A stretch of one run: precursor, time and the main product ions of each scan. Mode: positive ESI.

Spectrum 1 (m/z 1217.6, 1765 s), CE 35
m/z 479.4: 40 / 497.3: 70 / 540.4: 38 / 557.4: 201 / 609.6: 50 / 673.5: 59 / 699.4: 67 / 700.6: 59 / 717.4: 690 / 755.5: 39 / 828.4: 93 / 829.5: 61 / 846.5: 633 / 848.0: 38 / 931.6: 49 / 957.5: 134 / 975.5: 1000 / 989.1: 40 / 1038.4: 34 / 1103.5: 31 / 1126.8: 68 / 1144.2: 51 / 1155.6: 58 / 1157.4: 47 / 1164.6: 38 / 1173.6: 516 / 1174.3: 39 / 1177.6: 34 / 1180.7: 33 / 1181.5: 89 / 1182.5: 133 / 1183.6: 37 / 1186.7: 65 / 1198.3: 53 / 1199.6: 706 / 1200.7: 261

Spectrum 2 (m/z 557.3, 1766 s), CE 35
m/z 175.1: 107 / 252.1: 65 / 270.2: 92 / 288.1: 54 / 311.3: 37 / 328.3: 45 / 337.1: 39 / 355.1: 65 / 365.0: 119 / 371.2: 51 / 372.4: 36 / 382.3: 40 / 383.2: 89 / 400.1: 41 / 443.0: 67 / 463.0: 36 / 476.9: 35 / 494.8: 36 / 495.5: 43 / 496.6: 56 / 497.4: 97 / 507.8: 47 / 510.9: 71 / 512.5: 79 / 513.3: 346 / 514.3: 55 / 520.3: 39 / 521.1: 129 / 521.8: 50 / 522.5: 79 / 523.5: 39 / 529.1: 37 / 537.1: 74 / 538.2: 119 / 539.2: 1000 / 540.3: 721

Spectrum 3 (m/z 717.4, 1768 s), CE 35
m/z 329.1: 50 / 460.3: 78 / 515.0: 31 / 525.2: 45 / 543.5: 43 / 557.4: 29 / 581.0: 48 / 603.0: 89 / 608.4: 128 / 609.3: 60 / 620.5: 44 / 622.7: 43 / 626.3: 67 / 653.4: 32 / 654.4: 36 / 655.6: 46 / 656.7: 32 / 657.7: 38 / 661.3: 33 / 670.9: 92 / 672.0: 38 / 672.9: 61 / 673.6: 87 / 678.2: 38 / 678.8: 49 / 680.2: 52 / 680.9: 107 / 681.7: 83 / 682.5: 58 / 685.7: 36 / 686.8: 59 / 696.9: 81 / 698.2: 94 / 699.2: 1000 / 700.3: 481 / 707.5: 43

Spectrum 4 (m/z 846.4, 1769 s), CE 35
m/z 540.4: 45 / 541.4: 23 / 618.4: 44 / 699.4: 49 / 700.4: 45 / 713.0: 28 / 717.5: 402 / 731.8: 88 / 755.4: 24 / 757.8: 23 / 784.4: 26 / 786.2: 23 / 788.2: 23 / 798.2: 22 / 799.3: 23 / 800.1: 54 / 801.5: 39 / 802.5: 76 / 807.1: 24 / 808.0: 66 / 809.7: 64 / 810.6: 62 / 811.5: 41 / 812.5: 21 / 813.8: 26 / 814.9: 34 / 815.9: 44 / 824.3: 20 / 826.0: 64 / 827.3: 138 / 828.3: 1000 / 829.4: 259

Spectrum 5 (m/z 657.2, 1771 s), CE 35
m/z 204.1: 62 / 366.1: 129 / 499.2: 30 / 520.9: 41 / 522.0: 31 / 539.0: 49 / 541.8: 46 / 543.0: 144 / 548.6: 38 / 553.8: 29 / 554.8: 31 / 557.3: 30 / 562.7: 83 / 563.9: 41 / 566.0: 35 / 567.2: 48 / 568.8: 35 / 570.7: 46 / 582.8: 61 / 593.0: 33 / 593.9: 34 / 599.1: 46 / 610.8: 134 / 612.7: 117 / 614.1: 46 / 619.0: 40 / 620.9: 254 / 621.9: 36 / 625.7: 69 / 627.2: 70 / 628.2: 63 / 636.9: 136 / 638.3: 182 / 639.1: 1000 / 640.4: 83 / 647.6: 137

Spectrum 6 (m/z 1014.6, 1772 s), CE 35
m/z 341.2: 90 / 424.2: 118 / 442.2: 72 / 444.3: 93 / 507.4: 70 / 510.3: 51 / 528.4: 44 / 535.2: 153 / 539.2: 46 / 553.2: 174 / 567.3: 45 / 571.4: 232 / 585.4: 53 / 634.3: 121 / 642.3: 142 / 652.3: 361 / 654.3: 51 / 670.3: 611 / 674.4: 72 / 724.5: 52 / 733.4: 132 / 741.3: 124 / 751.4: 507 / 769.4: 1000 / 830.5: 69 / 832.4: 51 / 840.4: 97 / 850.0: 57 / 850.6: 225 / 868.4: 621 / 886.6: 59 / 899.5: 70 / 966.6: 42 / 978.5: 140 / 995.4: 43 / 996.5: 546

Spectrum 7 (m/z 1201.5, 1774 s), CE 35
m/z 625.3: 30 / 643.4: 55 / 678.5: 38 / 696.4: 49 / 712.4: 31 / 730.3: 52 / 779.4: 34 / 783.5: 31 / 797.4: 73 / 801.4: 57 / 866.6: 29 / 900.3: 53 / 981.4: 40 / 983.4: 32 / 999.5: 145 / 1001.5: 40 / 1066.5: 21 / 1068.5: 35 / 1084.4: 32 / 1102.5: 41 / 1121.5: 26 / 1129.4: 21 / 1139.6: 77 / 1147.5: 46 / 1155.6: 27 / 1157.5: 53 / 1165.6: 285 / 1173.5: 46 / 1183.4: 1000

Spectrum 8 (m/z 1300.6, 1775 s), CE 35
m/z 829.5: 25 / 882.4: 28 / 900.4: 49 / 981.5: 26 / 999.5: 68 / 1082.4: 24 / 1098.6: 54 / 1100.5: 35 / 1102.6: 28 / 1142.5: 34 / 1165.5: 74 / 1181.6: 35 / 1183.5: 86 / 1201.5: 180 / 1211.6: 31 / 1220.5: 33 / 1229.6: 22 / 1238.6: 95 / 1246.7: 49 / 1254.5: 42 / 1255.7: 33 / 1256.6: 65 / 1264.0: 38 / 1264.6: 333 / 1272.5: 94 / 1282.1: 200 / 1282.7: 1000

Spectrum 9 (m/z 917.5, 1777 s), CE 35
m/z 330.2: 90 / 345.2: 123 / 438.2: 148 / 444.4: 116 / 456.1: 280 / 474.1: 124 / 483.1: 79 / 492.2: 73 / 509.7: 97 / 510.4: 134 / 527.4: 77 / 528.2: 140 / 537.2: 248 / 545.4: 86 / 554.7: 80 / 555.4: 700 / 573.3: 563 / 627.4: 308 / 636.2: 248 / 644.4: 126 / 654.3: 1000 / 672.4: 805 / 674.5: 102 / 706.1: 401 / 707.2: 120 / 708.2: 137 / 743.4: 82 / 753.4: 316 / 771.5: 261 / 802.9: 211 / 873.5: 94 / 880.6: 119 / 881.6: 113 / 898.2: 155 / 899.1: 481 / 900.0: 269

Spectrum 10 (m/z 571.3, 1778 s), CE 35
m/z 313.3: 22 / 341.2: 71 / 387.5: 25 / 424.2: 30 / 436.1: 24 / 438.2: 28 / 442.2: 23 / 452.1: 38 / 454.2: 32 / 456.2: 28 / 457.1: 46 / 474.2: 24 / 475.1: 26 / 476.8: 41 / 477.9: 21 / 484.2: 21 / 491.2: 26 / 499.0: 25 / 507.2: 20 / 508.4: 32 / 509.3: 26 / 512.0: 20 / 525.1: 64 / 526.0: 21 / 527.1: 65 / 533.0: 26 / 535.2: 325 / 536.1: 29 / 543.3: 54 / 550.9: 28 / 552.5: 181 / 553.3: 1000 / 554.6: 23 / 561.8: 27 / 562.7: 28

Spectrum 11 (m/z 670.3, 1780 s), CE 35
m/z 341.2: 39 / 424.3: 45 / 442.1: 47 / 507.2: 51 / 535.2: 67 / 553.3: 46 / 555.1: 40 / 555.9: 73 / 571.2: 68 / 598.2: 25 / 608.3: 24 / 623.9: 23 / 624.6: 39 / 625.4: 23 / 626.2: 53 / 632.0: 21 / 633.5: 30 / 634.2: 176 / 639.7: 38 / 640.4: 22 / 642.3: 132 / 650.0: 43 / 651.3: 83 / 652.3: 1000 / 660.8: 39

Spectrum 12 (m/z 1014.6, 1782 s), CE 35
m/z 313.3: 51 / 341.2: 116 / 424.2: 110 / 429.2: 58 / 442.3: 99 / 444.3: 88 / 507.3: 75 / 510.3: 56 / 528.5: 52 / 535.2: 176 / 553.3: 205 / 571.3: 259 / 634.2: 103 / 642.5: 102 / 652.5: 373 / 669.8: 100 / 670.4: 557 / 674.5: 60 / 724.4: 84 / 733.4: 81 / 741.5: 126 / 751.4: 565 / 769.4: 1000 / 830.6: 71 / 832.5: 50 / 840.2: 64 / 850.4: 263 / 868.4: 661 / 886.6: 74 / 899.7: 85 / 970.4: 79 / 977.6: 71 / 978.6: 245 / 987.5: 47 / 996.0: 271 / 996.7: 627

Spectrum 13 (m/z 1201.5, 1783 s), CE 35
m/z 579.4: 25 / 597.5: 23 / 625.2: 48 / 643.3: 51 / 678.4: 68 / 696.3: 48 / 712.4: 35 / 730.2: 62 / 779.4: 52 / 783.4: 33 / 797.4: 85 / 801.2: 63 / 866.6: 40 / 882.4: 34 / 900.4: 38 / 981.5: 59 / 983.2: 34 / 999.5: 152 / 1001.5: 65 / 1066.6: 21 / 1068.5: 38 / 1084.4: 30 / 1086.4: 49 / 1100.5: 21 / 1102.5: 44 / 1112.1: 36 / 1121.4: 35 / 1129.7: 29 / 1139.5: 106 / 1147.3: 49 / 1155.7: 45 / 1157.7: 58 / 1165.5: 313 / 1173.5: 72 / 1182.9: 182 / 1183.6: 1000

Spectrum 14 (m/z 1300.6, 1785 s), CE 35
m/z 900.4: 44 / 981.4: 24 / 999.4: 69 / 1080.5: 26 / 1082.5: 46 / 1098.6: 48 / 1100.6: 39 / 1165.4: 50 / 1181.5: 22 / 1183.6: 84 / 1199.4: 29 / 1201.6: 136 / 1236.7: 20 / 1238.6: 74 / 1246.2: 27 / 1246.8: 47 / 1254.5: 45 / 1256.5: 87 / 1263.7: 29 / 1264.6: 316 / 1272.7: 92 / 1282.5: 1000 / 1283.6: 20

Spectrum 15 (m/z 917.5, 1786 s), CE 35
m/z 345.3: 211 / 437.7: 123 / 438.4: 175 / 456.2: 203 / 474.4: 144 / 510.3: 130 / 528.4: 152 / 537.3: 309 / 555.2: 967 / 573.4: 599 / 609.1: 178 / 626.1: 125 / 627.4: 185 / 636.3: 327 / 644.4: 155 / 654.3: 1000 / 672.3: 865 / 674.4: 137 / 704.1: 189 / 706.1: 625 / 707.2: 226 / 708.2: 216 / 743.7: 142 / 753.5: 362 / 771.3: 215 / 803.0: 405 / 873.2: 260 / 875.9: 155 / 880.9: 526 / 882.0: 130 / 885.1: 179 / 896.8: 146 / 897.6: 129 / 898.7: 907 / 899.5: 808 / 900.2: 141

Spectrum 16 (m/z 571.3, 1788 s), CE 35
m/z 313.1: 38 / 328.2: 34 / 341.2: 52 / 424.3: 28 / 435.3: 32 / 438.2: 34 / 452.1: 34 / 454.3: 23 / 456.2: 27 / 457.1: 61 / 466.2: 26 / 475.1: 29 / 476.8: 51 / 478.0: 40 / 480.1: 26 / 481.2: 25 / 483.1: 25 / 484.2: 31 / 498.8: 28 / 509.1: 35 / 511.6: 31 / 517.2: 24 / 525.0: 73 / 526.5: 31 / 527.4: 59 / 533.0: 25 / 535.2: 295 / 536.1: 24 / 542.6: 23 / 543.4: 71 / 551.1: 100 / 552.6: 201 / 553.3: 1000 / 555.1: 30 / 561.3: 41 / 562.2: 23

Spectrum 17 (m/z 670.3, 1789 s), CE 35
m/z 340.8: 29 / 341.4: 28 / 424.2: 49 / 442.2: 39 / 468.4: 30 / 486.4: 30 / 507.3: 43 / 523.1: 34 / 534.0: 38 / 535.2: 140 / 553.4: 64 / 555.4: 74 / 556.1: 64 / 571.3: 140 / 572.1: 26 / 576.0: 45 / 577.0: 49 / 579.0: 26 / 597.2: 30 / 598.2: 29 / 624.1: 66 / 625.2: 35 / 626.2: 100 / 627.0: 27 / 632.9: 57 / 634.0: 316 / 635.0: 52 / 638.1: 64 / 639.1: 26 / 642.4: 107 / 650.0: 127 / 651.7: 478 / 652.5: 1000 / 660.2: 48 / 661.1: 49 / 661.9: 33

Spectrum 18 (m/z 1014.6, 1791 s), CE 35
m/z 341.2: 77 / 424.4: 87 / 444.2: 65 / 507.3: 78 / 523.3: 65 / 535.3: 106 / 539.3: 101 / 553.3: 152 / 555.3: 66 / 567.0: 64 / 571.4: 249 / 573.3: 63 / 634.4: 159 / 642.6: 129 / 652.4: 393 / 670.3: 630 / 674.5: 64 / 724.4: 78 / 733.6: 93 / 741.4: 134 / 751.4: 539 / 768.8: 56 / 769.5: 1000 / 830.2: 77 / 830.8: 62 / 840.6: 104 / 850.5: 344 / 868.6: 581 / 886.4: 81 / 899.8: 131 / 917.5: 57 / 966.8: 80 / 978.4: 204 / 987.6: 90 / 995.7: 417 / 996.6: 894

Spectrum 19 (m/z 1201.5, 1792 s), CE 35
m/z 599.3: 26 / 625.3: 24 / 643.4: 61 / 668.6: 22 / 678.5: 26 / 696.3: 27 / 712.3: 36 / 730.4: 67 / 779.2: 31 / 797.5: 44 / 801.4: 59 / 829.4: 21 / 882.5: 27 / 900.3: 46 / 981.5: 38 / 999.4: 157 / 1001.5: 36 / 1068.5: 27 / 1084.4: 43 / 1086.6: 27 / 1102.6: 36 / 1121.7: 29 / 1139.1: 31 / 1139.8: 53 / 1147.4: 51 / 1155.6: 42 / 1156.7: 34 / 1157.6: 72 / 1165.5: 313 / 1173.6: 25 / 1183.5: 1000

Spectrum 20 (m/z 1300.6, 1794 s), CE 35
m/z 900.4: 33 / 981.4: 20 / 999.4: 84 / 1082.5: 22 / 1098.4: 59 / 1100.5: 49 / 1102.3: 34 / 1165.6: 68 / 1181.6: 38 / 1183.6: 56 / 1199.5: 21 / 1201.4: 181 / 1213.4: 20 / 1220.5: 30 / 1236.6: 24 / 1238.7: 61 / 1246.5: 47 / 1254.6: 41 / 1256.7: 59 / 1264.6: 286 / 1272.3: 43 / 1273.0: 49 / 1282.6: 1000

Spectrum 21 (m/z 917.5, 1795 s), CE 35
m/z 438.2: 214 / 444.3: 154 / 495.2: 125 / 510.3: 150 / 537.4: 118 / 555.2: 918 / 573.3: 565 / 609.3: 116 / 626.4: 165 / 627.3: 365 / 636.3: 170 / 644.3: 186 / 654.4: 894 / 672.4: 784 / 704.3: 117 / 705.4: 202 / 706.1: 758 / 707.1: 313 / 708.2: 129 / 753.5: 295 / 771.5: 335 / 780.8: 151 / 802.7: 344 / 821.0: 116 / 844.0: 115 / 858.6: 119 / 867.4: 120 / 869.3: 140 / 870.7: 148 / 880.1: 125 / 881.1: 533 / 896.8: 120 / 897.8: 186 / 898.8: 834 / 899.7: 1000 / 900.6: 165

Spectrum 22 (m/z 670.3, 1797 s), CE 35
m/z 341.2: 27 / 424.4: 27 / 442.2: 22 / 456.3: 21 / 507.3: 45 / 533.4: 30 / 535.2: 50 / 553.4: 61 / 555.4: 52 / 556.1: 78 / 556.9: 22 / 571.3: 78 / 573.6: 24 / 575.9: 31 / 576.9: 21 / 597.2: 21 / 605.8: 22 / 607.8: 35 / 609.7: 21 / 610.6: 22 / 616.1: 31 / 617.2: 28 / 623.9: 65 / 624.7: 34 / 625.8: 53 / 626.6: 51 / 627.4: 23 / 628.3: 22 / 631.7: 45 / 634.1: 232 / 642.2: 110 / 649.9: 79 / 651.3: 101 / 652.3: 1000 / 660.0: 22 / 660.8: 58

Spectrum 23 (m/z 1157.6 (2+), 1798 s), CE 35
m/z 868.6: 111 / 936.4: 102 / 985.8: 94 / 999.6: 133 / 1014.6: 952 / 1015.8: 182 / 1025.8: 178 / 1041.8: 94 / 1044.0: 116 / 1048.7: 160 / 1057.9: 105 / 1068.3: 90 / 1086.4: 164 / 1088.8: 88 / 1091.5: 89 / 1095.0: 89 / 1113.7: 471 / 1114.7: 162 / 1121.5: 190 / 1130.6: 86 / 1137.2: 101 / 1139.0: 480 / 1139.8: 631 / 1140.6: 248 / 1201.5: 235 / 1202.5: 149 / 1272.6: 95 / 1282.8: 268 / 1300.6: 1000 / 1301.6: 507 / 1315.8: 213 / 1518.0: 122 / 1619.7: 159 / 1640.9: 127 / 1723.6: 115 / 1969.9: 258

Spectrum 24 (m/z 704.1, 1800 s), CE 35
m/z 234.0: 65 / 322.0: 69 / 332.0: 106 / 334.1: 318 / 350.1: 94 / 404.3: 78 / 436.0: 59 / 493.2: 563 / 494.2: 60 / 495.2: 582 / 496.2: 60 / 527.1: 237 / 541.0: 87 / 543.0: 1000 / 544.1: 94 / 568.1: 114 / 569.1: 406 / 589.8: 177 / 595.3: 106 / 597.1: 131 / 607.5: 77 / 610.0: 104 / 613.1: 116 / 642.3: 65 / 645.0: 203 / 657.9: 164 / 659.0: 85 / 660.0: 103 / 665.7: 87 / 667.5: 73 / 668.1: 211 / 683.8: 203 / 685.1: 358 / 686.0: 993 / 687.2: 581 / 694.4: 102

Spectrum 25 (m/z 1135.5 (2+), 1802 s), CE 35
m/z 473.4: 164 / 572.7: 85 / 620.3: 73 / 709.7: 117 / 796.5: 70 / 853.6: 98 / 907.3: 154 / 932.8: 78 / 962.8: 120 / 963.8: 71 / 967.7: 85 / 974.3: 71 / 1019.6: 99 / 1021.1: 245 / 1025.0: 610 / 1025.7: 204 / 1026.4: 103 / 1033.7: 1000 / 1034.7: 81 / 1052.7: 101 / 1054.6: 236 / 1055.5: 95 / 1068.9: 67 / 1075.0: 145 / 1075.6: 143 / 1078.2: 85 / 1080.9: 66 / 1091.0: 88 / 1106.0: 71 / 1114.3: 69 / 1116.5: 495 / 1117.5: 411 / 1118.5: 120 / 1169.7: 130 / 1650.0: 80 / 1796.9: 103

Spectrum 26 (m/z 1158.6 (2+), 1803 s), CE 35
m/z 870.6: 77 / 913.1: 204 / 958.1: 112 / 985.6: 94 / 999.5: 141 / 1000.5: 122 / 1007.3: 73 / 1014.5: 518 / 1015.4: 167 / 1072.7: 76 / 1076.4: 122 / 1084.4: 77 / 1092.6: 88 / 1113.6: 250 / 1114.6: 209 / 1130.6: 77 / 1137.8: 125 / 1139.3: 128 / 1140.2: 1000 / 1180.4: 77 / 1184.1: 87 / 1201.5: 165 / 1202.7: 147 / 1229.6: 112 / 1265.4: 98 / 1284.6: 86 / 1300.6: 658 / 1301.5: 147 / 1315.8: 135 / 1316.7: 138 / 1517.7: 179 / 1518.9: 98 / 1618.3: 76 / 1623.3: 75 / 1640.8: 75 / 1843.8: 76

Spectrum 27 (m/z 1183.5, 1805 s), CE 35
m/z 547.6: 47 / 625.4: 76 / 712.2: 97 / 765.2: 64 / 779.5: 46 / 810.4: 51 / 882.5: 51 / 911.3: 109 / 920.5: 78 / 930.1: 65 / 981.4: 67 / 999.9: 109 / 1007.7: 63 / 1016.6: 47 / 1047.0: 56 / 1050.1: 50 / 1060.6: 55 / 1068.5: 83 / 1069.2: 60 / 1070.4: 62 / 1084.4: 74 / 1093.3: 49 / 1101.9: 45 / 1102.7: 62 / 1104.6: 82 / 1106.4: 71 / 1118.5: 102 / 1120.7: 117 / 1138.8: 109 / 1139.5: 202 / 1146.8: 227 / 1147.7: 158 / 1148.6: 58 / 1160.8: 165 / 1164.2: 74 / 1165.4: 1000

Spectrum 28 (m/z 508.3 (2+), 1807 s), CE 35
m/z 313.3: 73 / 341.2: 66 / 345.4: 53 / 390.1: 61 / 393.1: 41 / 394.0: 98 / 400.1: 47 / 414.0: 66 / 414.9: 99 / 431.9: 55 / 436.2: 76 / 444.2: 51 / 448.2: 43 / 451.5: 43 / 462.3: 75 / 464.0: 164 / 464.9: 59 / 466.8: 41 / 469.8: 57 / 471.9: 334 / 473.0: 71 / 476.1: 53 / 479.8: 82 / 487.9: 81 / 489.1: 172 / 490.0: 1000 / 491.0: 355 / 492.1: 46 / 498.4: 120 / 499.1: 143 / 674.5: 195 / 830.5: 248 / 831.6: 140 / 917.4: 124 / 918.5: 52 / 927.6: 50

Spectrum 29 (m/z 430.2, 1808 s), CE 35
m/z 155.1: 42 / 201.2: 38 / 210.9: 44 / 212.0: 43 / 218.2: 67 / 219.2: 95 / 226.2: 34 / 240.1: 35 / 258.2: 45 / 276.2: 44 / 282.3: 38 / 283.3: 65 / 284.2: 152 / 301.3: 89 / 302.1: 61 / 330.1: 55 / 333.3: 62 / 336.1: 75 / 337.1: 48 / 341.0: 42 / 342.0: 178 / 343.2: 44 / 367.7: 50 / 371.0: 47 / 372.0: 34 / 385.8: 110 / 387.0: 89 / 388.7: 63 / 394.0: 96 / 401.2: 43 / 402.1: 71 / 409.9: 62 / 411.3: 365 / 412.1: 1000 / 412.9: 222 / 430.0: 48

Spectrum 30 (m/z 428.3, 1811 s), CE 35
m/z 129.0: 84 / 183.2: 63 / 184.1: 26 / 199.2: 37 / 200.1: 134 / 211.0: 218 / 218.2: 376 / 227.1: 26 / 282.1: 365 / 300.2: 105 / 315.2: 37 / 323.2: 29 / 328.2: 31 / 331.3: 61 / 333.9: 45 / 334.9: 43 / 336.9: 25 / 341.3: 95 / 343.2: 29 / 355.8: 33 / 366.1: 40 / 367.1: 63 / 368.4: 46 / 382.0: 50 / 383.1: 44 / 384.1: 74 / 385.0: 35 / 387.0: 47 / 392.0: 82 / 393.1: 37 / 400.1: 54 / 407.9: 36 / 409.3: 483 / 410.1: 1000 / 411.1: 196 / 419.4: 37

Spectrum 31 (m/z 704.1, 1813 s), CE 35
m/z 316.1: 67 / 332.0: 129 / 334.0: 256 / 350.1: 66 / 380.1: 46 / 493.1: 356 / 495.0: 521 / 527.0: 150 / 541.2: 56 / 543.1: 1000 / 544.2: 51 / 568.4: 69 / 569.2: 230 / 589.2: 80 / 590.0: 143 / 595.0: 52 / 597.2: 101 / 609.8: 89 / 613.1: 78 / 615.2: 49 / 627.9: 48 / 640.8: 54 / 642.7: 53 / 645.0: 93 / 646.1: 59 / 658.1: 92 / 659.8: 89 / 660.8: 53 / 667.8: 182 / 673.5: 80 / 684.1: 97 / 685.2: 278 / 686.0: 813 / 687.0: 422 / 694.5: 82 / 703.9: 48

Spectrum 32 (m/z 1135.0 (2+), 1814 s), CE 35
m/z 473.3: 316 / 709.5: 179 / 724.0: 96 / 853.4: 162 / 907.3: 345 / 919.8: 116 / 971.9: 178 / 1012.4: 165 / 1016.5: 111 / 1018.0: 140 / 1020.9: 134 / 1025.0: 520 / 1025.7: 352 / 1033.5: 1000 / 1034.2: 752 / 1054.6: 416 / 1066.5: 138 / 1070.7: 104 / 1074.8: 114 / 1075.7: 164 / 1096.9: 98 / 1098.8: 150 / 1099.8: 95 / 1116.5: 344 / 1117.5: 572 / 1118.3: 110 / 1170.8: 133 / 1257.9: 105 / 1486.7: 278 / 1487.7: 105 / 1593.7: 99 / 1649.7: 100 / 1650.9: 160 / 1796.7: 164 / 1797.7: 93 / 1910.4: 114

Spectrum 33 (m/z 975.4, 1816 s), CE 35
m/z 557.3: 93 / 585.1: 52 / 603.4: 144 / 604.6: 103 / 699.4: 84 / 700.4: 65 / 717.4: 309 / 718.4: 63 / 725.6: 80 / 742.5: 156 / 743.5: 89 / 759.5: 62 / 788.0: 117 / 796.7: 55 / 828.5: 94 / 829.5: 89 / 838.3: 53 / 845.9: 84 / 846.6: 227 / 847.4: 53 / 860.9: 111 / 914.9: 54 / 929.2: 58 / 931.7: 72 / 934.3: 135 / 938.2: 70 / 939.1: 118 / 940.4: 159 / 941.9: 61 / 942.5: 438 / 943.2: 467 / 944.1: 127 / 944.9: 102 / 956.5: 314 / 957.4: 1000 / 958.3: 186

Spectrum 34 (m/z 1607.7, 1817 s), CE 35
m/z 586.1: 231 / 704.2: 198 / 724.4: 165 / 737.4: 178 / 795.5: 257 / 854.6: 349 / 869.1: 189 / 914.4: 246 / 995.3: 281 / 1054.6: 462 / 1074.5: 256 / 1075.4: 148 / 1083.4: 249 / 1088.6: 205 / 1126.2: 345 / 1128.4: 210 / 1146.9: 216 / 1163.9: 463 / 1180.6: 226 / 1317.1: 541 / 1328.7: 242 / 1338.7: 221 / 1390.5: 190 / 1408.7: 324 / 1424.6: 312 / 1443.6: 171 / 1480.4: 368 / 1499.0: 597 / 1545.8: 359 / 1554.4: 253 / 1562.8: 177 / 1563.9: 223 / 1570.9: 169 / 1589.0: 887 / 1589.7: 1000 / 1590.6: 407

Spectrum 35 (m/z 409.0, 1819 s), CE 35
m/z 178.1: 81 / 198.0: 46 / 232.0: 385 / 234.0: 100 / 260.1: 100 / 263.2: 80 / 265.0: 61 / 266.1: 183 / 274.0: 115 / 286.0: 154 / 292.1: 164 / 295.2: 54 / 302.0: 104 / 315.0: 138 / 318.1: 214 / 320.1: 123 / 323.1: 477 / 337.1: 77 / 338.3: 47 / 350.1: 63 / 351.1: 64 / 355.0: 99 / 363.1: 141 / 364.5: 131 / 365.1: 154 / 367.1: 104 / 368.0: 76 / 373.0: 80 / 380.4: 52 / 381.2: 71 / 388.1: 54 / 389.1: 54 / 390.3: 472 / 391.1: 1000 / 392.1: 500 / 408.8: 112

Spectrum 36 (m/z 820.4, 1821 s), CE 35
m/z 389.3: 139 / 489.1: 27 / 506.2: 1000 / 557.4: 21 / 619.5: 32 / 678.1: 33 / 684.1: 22 / 684.8: 33 / 685.5: 61 / 688.1: 30 / 692.5: 27 / 703.4: 96 / 704.3: 33 / 705.8: 163 / 707.0: 32 / 726.9: 26 / 756.8: 23 / 760.4: 26 / 771.7: 24 / 772.8: 34 / 773.7: 71 / 775.2: 25 / 776.4: 41 / 782.1: 35 / 782.8: 22 / 784.0: 168 / 784.8: 34 / 785.5: 24 / 790.0: 41 / 790.7: 31 / 797.7: 40 / 799.7: 65 / 800.3: 114 / 801.6: 250 / 802.2: 253 / 803.1: 226

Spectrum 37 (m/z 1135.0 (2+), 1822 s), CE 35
m/z 473.4: 111 / 572.6: 60 / 709.5: 56 / 735.8: 54 / 796.5: 61 / 853.3: 120 / 919.7: 65 / 962.9: 60 / 967.5: 63 / 971.7: 56 / 976.2: 68 / 1007.6: 65 / 1012.6: 83 / 1016.6: 67 / 1019.8: 60 / 1021.0: 122 / 1024.4: 76 / 1025.3: 471 / 1026.5: 75 / 1033.8: 1000 / 1034.7: 101 / 1054.5: 220 / 1075.2: 119 / 1077.4: 57 / 1091.2: 106 / 1099.0: 76 / 1113.6: 55 / 1117.1: 404 / 1118.0: 249 / 1170.1: 86 / 1257.8: 122 / 1258.9: 62 / 1486.9: 92 / 1649.8: 109 / 1797.8: 118 / 1909.8: 99

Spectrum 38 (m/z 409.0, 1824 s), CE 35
m/z 178.2: 112 / 200.1: 53 / 205.6: 60 / 231.9: 220 / 234.0: 83 / 259.9: 85 / 263.2: 70 / 265.0: 54 / 266.0: 125 / 273.9: 86 / 286.1: 86 / 292.2: 82 / 294.9: 83 / 302.1: 62 / 314.9: 124 / 318.1: 180 / 320.0: 151 / 323.0: 487 / 324.2: 55 / 337.0: 67 / 348.6: 71 / 349.5: 56 / 355.0: 73 / 363.1: 126 / 364.3: 145 / 365.2: 127 / 367.2: 89 / 368.0: 75 / 372.3: 49 / 373.1: 62 / 381.1: 94 / 389.0: 52 / 390.3: 447 / 391.0: 1000 / 392.0: 320 / 408.9: 67

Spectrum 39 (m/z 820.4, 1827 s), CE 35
m/z 389.0: 133 / 488.1: 38 / 506.2: 1000 / 640.4: 43 / 683.9: 110 / 685.3: 80 / 688.0: 52 / 691.7: 43 / 703.0: 74 / 703.7: 48 / 704.6: 45 / 705.7: 226 / 706.6: 81 / 725.7: 41 / 726.9: 55 / 731.3: 47 / 747.9: 38 / 758.4: 51 / 759.9: 59 / 771.7: 48 / 773.8: 122 / 776.0: 110 / 776.9: 45 / 781.9: 77 / 783.9: 299 / 784.9: 50 / 789.8: 42 / 790.6: 50 / 796.2: 54 / 799.3: 81 / 800.1: 122 / 801.2: 161 / 802.0: 710 / 802.8: 124 / 803.5: 150 / 810.7: 69

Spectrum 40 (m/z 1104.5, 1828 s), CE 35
m/z 539.9: 23 / 541.0: 21 / 557.4: 56 / 673.6: 23 / 698.9: 33 / 717.6: 138 / 802.3: 31 / 828.4: 27 / 846.4: 138 / 894.6: 29 / 901.5: 20 / 911.3: 21 / 957.6: 27 / 975.5: 83 / 989.1: 20 / 989.8: 52 / 1006.0: 21 / 1013.5: 32 / 1042.4: 28 / 1050.1: 26 / 1055.9: 30 / 1058.9: 23 / 1060.7: 37 / 1063.8: 20 / 1067.9: 84 / 1068.8: 37 / 1069.6: 42 / 1072.5: 21 / 1077.5: 37 / 1083.8: 32 / 1085.6: 285 / 1086.6: 1000 / 1087.6: 60

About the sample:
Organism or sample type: Homo sapiens
Instrument: Thermo LTQ XL
Fraction: gel slice 4
Method: gel loaded with 175ug_Peptide
Material: sweat
Treatment: exercise on treadmill
Run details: chromatography: Reversed phase; Easy-Spray PepMap 50µm x 150µm, 100Å, 2µm
Study: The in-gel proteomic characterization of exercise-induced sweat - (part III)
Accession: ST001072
